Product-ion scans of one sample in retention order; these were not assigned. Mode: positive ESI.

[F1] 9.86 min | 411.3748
strong (>30%): 275.2749 190.9969 135.1145 158.9678 340.3012 342.8882 107.0859 119.0846 175.1119 177.0605

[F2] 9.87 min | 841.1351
strong (>30%): 838.6369 839.1365 173.1525
medium (5-30%): 117.0933 175.1363 174.1544 839.2299 430.2908 770.8435 269.2449

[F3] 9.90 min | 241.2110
strong (>30%): 238.9456 163.0726 164.0795 239.1669 105.0319 108.9643 180.1160 197.2043 204.1525 200.9775

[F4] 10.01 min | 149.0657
strong (>30%): 105.0333 132.0056 128.9476 131.9690 106.0344 111.0139 146.9723 97.9939 106.0043 128.0180

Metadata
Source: Homo sapiens
Acquired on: maXis
Material: skin swab
Dataset: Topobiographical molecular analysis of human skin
